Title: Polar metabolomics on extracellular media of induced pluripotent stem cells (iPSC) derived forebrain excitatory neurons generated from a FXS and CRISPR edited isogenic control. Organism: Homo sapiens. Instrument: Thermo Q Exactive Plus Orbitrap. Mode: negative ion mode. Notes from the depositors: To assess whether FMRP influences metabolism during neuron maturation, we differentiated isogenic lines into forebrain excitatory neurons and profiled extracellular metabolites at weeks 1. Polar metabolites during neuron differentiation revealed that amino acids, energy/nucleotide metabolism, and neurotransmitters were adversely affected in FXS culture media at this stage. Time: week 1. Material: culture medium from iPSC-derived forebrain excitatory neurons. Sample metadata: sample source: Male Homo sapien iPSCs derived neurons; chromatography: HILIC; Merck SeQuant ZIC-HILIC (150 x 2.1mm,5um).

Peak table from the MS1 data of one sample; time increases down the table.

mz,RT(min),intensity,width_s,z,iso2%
127.014,5.48,5.0e4,7,-,-
244.897,5.48,5.0e4,5,-,-
124.014,5.48,5.0e4,6,-,-
199.081,5.48,5.0e4,6,-,-
214.092,5.48,4.9e4,10,-,-
124.039,5.48,4.3e4,9,-,-
233.068,5.48,4.2e4,5,-,-
110.071,5.48,4.2e4,7,-,-
144.044,5.48,4.0e4,6,-,-
121.003,5.48,4.0e4,6,-,-
124.059,5.48,3.9e4,6,-,-
170.080,5.48,3.5e4,10,-,-
283.132,5.48,3.5e4,4,-,-
245.104,5.48,3.0e4,4,-,-
268.104,5.48,2.9e4,4,-,-
300.122,5.48,2.9e4,4,-,-
519.155,5.49,7.2e4,7,1,-
411.057,5.51,9.0e4,6,1,-
225.078,5.51,3.8e4,4,-,-
237.055,5.51,3.8e4,3,-,-
165.018,5.51,3.5e4,7,-,-
236.079,5.51,3.1e4,4,-,-
757.253,5.53,5.5e4,7,-,-
337.017,5.53,4.3e4,10,-,-
196.072,5.55,2.3e5,20,-,-
103.998,5.55,5.3e4,9,-,-
93.008,5.58,2.6e5,6,-,-
236.973,5.58,1.4e5,3,-,-
189.041,5.58,9.6e4,11,-,-
254.105,5.58,8.8e4,2,-,-
226.110,5.58,8.2e4,2,-,-
220.084,5.58,6.5e4,4,-,-
109.003,5.60,6.2e4,6,-,-
158.081,5.60,5.7e4,30,-,-
157.086,5.60,4.5e4,7,-,-
119.035,5.60,4.4e4,6,-,-
221.067,5.60,3.3e4,14,-,-
180.033,5.62,9.0e4,6,-,-
143.070,5.62,5.1e4,9,-,-
140.985,5.65,7.4e4,7,-,-
115.002,5.65,4.8e4,7,-,-
251.105,5.65,1.1e5,7,-,-
106.979,5.67,1.9e5,6,-,-
238.107,5.67,1.2e5,7,-,-
237.155,5.67,7.0e4,7,-,-
434.172,5.68,2.3e5,13,-,-
237.046,5.68,1.1e5,9,-,-
251.071,5.70,1.3e5,14,-,-
299.092,5.70,1.2e5,17,-,-
130.070,5.70,8.5e4,6,-,-
97.162,5.72,1.0e5,6,-,-
240.084,5.72,8.0e4,16,-,-
162.078,5.74,1.5e5,7,-,-
241.085,5.74,1.2e5,6,-,-
93.970,5.74,1.0e5,10,-,-
253.086,5.74,1.0e5,14,-,-
227.104,5.74,1.0e5,7,-,-
473.175,5.74,1.0e5,9,-,-
252.100,5.74,9.6e4,12,-,-
182.046,5.74,8.0e4,7,-,-
293.049,5.74,7.9e4,20,-,-
117.019,5.77,2.4e5,17,-,-
96.055,5.77,2.0e5,8,-,-
188.057,5.77,1.6e5,6,-,-
147.030,5.77,1.3e5,7,-,-
151.050,5.77,1.2e5,6,-,-
165.077,5.77,1.2e5,7,-,-
238.877,5.77,6.0e4,6,-,-
237.068,5.79,2.7e5,13,-,-
150.030,5.79,1.9e5,6,-,-
138.030,5.79,1.6e5,6,-,-
135.067,5.79,1.5e5,8,-,-
260.077,5.79,1.1e5,10,-,-
119.043,5.79,7.8e4,6,-,-
449.183,5.79,5.1e4,23,-,-
401.162,5.79,6.4e4,7,-,-
158.054,5.81,1.2e5,6,-,-
97.162,5.81,9.4e4,6,-,-
81.950,5.84,6.6e4,6,-,-
147.044,5.84,6.6e4,11,-,-
258.099,5.84,6.3e4,7,-,-
241.092,5.86,8.3e4,19,-,-
337.017,5.88,6.0e4,14,-,-
151.039,5.88,5.2e4,10,-,-
162.055,5.88,5.1e4,40,-,-
200.094,5.91,2.6e5,18,-,-
160.062,5.91,2.5e5,6,-,-
228.089,5.91,2.4e5,3,-,-
130.095,5.91,2.4e5,7,-,-
94.003,5.91,2.3e5,6,-,-
155.035,5.91,2.2e5,21,-,-
120.019,5.91,2.2e5,11,-,-
123.019,5.91,2.1e5,57,-,-
139.050,5.91,2.0e5,6,-,-
205.073,5.91,1.9e5,6,-,-
191.093,5.91,1.9e5,18,-,-
147.030,5.91,1.9e5,9,-,-
96.008,5.91,1.8e5,32,-,-
243.099,5.91,1.7e5,4,-,-
159.030,5.91,1.7e5,11,-,-
